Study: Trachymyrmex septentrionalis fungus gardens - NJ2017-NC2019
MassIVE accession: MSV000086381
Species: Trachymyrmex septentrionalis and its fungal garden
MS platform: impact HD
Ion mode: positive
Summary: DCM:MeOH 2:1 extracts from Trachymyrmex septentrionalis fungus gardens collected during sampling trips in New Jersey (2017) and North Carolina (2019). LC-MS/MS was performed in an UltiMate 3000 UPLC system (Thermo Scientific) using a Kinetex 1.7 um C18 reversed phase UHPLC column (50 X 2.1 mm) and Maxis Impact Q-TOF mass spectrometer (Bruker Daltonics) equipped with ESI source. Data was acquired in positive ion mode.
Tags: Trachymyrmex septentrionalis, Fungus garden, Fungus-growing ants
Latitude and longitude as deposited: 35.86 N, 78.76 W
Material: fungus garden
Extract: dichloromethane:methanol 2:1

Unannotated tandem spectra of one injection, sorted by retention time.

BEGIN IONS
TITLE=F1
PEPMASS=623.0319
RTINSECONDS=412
289.9294 6
331.9426 10
351.9504 8
393.9626 19
413.9713 12
415.9664 13
455.9826 18
457.9800 5
475.9896 19
477.9850 35
540.0034 89
541.0057 9
558.0155 27
623.0320 100
END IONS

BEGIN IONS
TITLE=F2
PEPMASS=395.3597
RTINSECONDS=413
95.0510 32
105.0370 29
107.0533 26
109.0692 31
117.0397 21
131.0564 27
133.0725 45
145.0743 100
147.0897 61
157.0755 34
159.0914 95
173.1082 27
213.1441 23
395.3592 62
END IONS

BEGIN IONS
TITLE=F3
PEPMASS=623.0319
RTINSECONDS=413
289.9281 5
331.9426 9
351.9492 7
393.9617 18
413.9701 11
415.9655 11
455.9811 17
457.9763 5
475.9893 19
477.9854 33
540.0042 85
541.0056 10
558.0137 29
623.0319 100
END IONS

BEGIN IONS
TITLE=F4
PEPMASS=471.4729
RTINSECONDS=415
69.0307 32
81.0328 40
83.0491 55
95.0512 69
97.0669 100
109.0690 70
111.0855 58
123.0873 35
125.1024 26
137.1035 36
151.1211 24
417.4419 25
469.3055 23
469.3647 51
END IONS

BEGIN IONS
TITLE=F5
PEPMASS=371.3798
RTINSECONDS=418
69.0311 35
71.0468 14
81.0327 4
83.0494 71
85.0656 17
95.0522 4
97.0671 100
98.0709 6
111.0851 36
125.1029 7
END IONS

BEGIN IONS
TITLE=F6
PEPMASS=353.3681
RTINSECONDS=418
83.0485 16
88.0388 6
97.0327 5
97.0674 16
111.0860 24
158.1303 10
235.0755 5
284.2816 100
285.2834 36
286.2896 6
293.1184 9
END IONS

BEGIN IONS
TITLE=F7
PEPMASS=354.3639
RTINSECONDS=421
88.0401 2
284.2800 46
285.2830 7
354.3629 100
END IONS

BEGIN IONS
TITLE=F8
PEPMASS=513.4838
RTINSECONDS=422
83.0499 33
95.0505 37
97.0670 100
109.0681 29
111.0846 52
121.0707 35
133.0736 26
135.0871 23
149.1063 20
256.2487 52
283.2508 63
415.3123 24
459.4493 41
469.3631 30
END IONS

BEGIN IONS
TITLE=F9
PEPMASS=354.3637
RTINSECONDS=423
88.0407 2
102.0576 2
284.2801 38
285.2822 9
354.3634 100
END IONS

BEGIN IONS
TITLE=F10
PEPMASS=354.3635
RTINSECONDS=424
95.0510 2
97.0653 2
284.2814 48
285.2836 8
312.3152 2
354.3635 100
END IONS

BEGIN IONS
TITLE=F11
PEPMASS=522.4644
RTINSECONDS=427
95.0504 1
109.0700 1
111.0851 1
121.0713 1
149.0324 1
166.0600 1
422.3705 1
440.3868 1
506.4011 2
507.3983 1
519.3990 1
520.3757 1
520.4022 1
522.4645 100
END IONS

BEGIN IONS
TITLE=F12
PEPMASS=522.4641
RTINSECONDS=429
95.0514 1
100.0786 1
121.0726 1
123.0856 1
133.0734 1
137.1037 1
149.1073 1
160.9957 1
201.1430 1
422.3744 1
477.3532 2
506.3958 1
520.4456 1
522.4644 100
END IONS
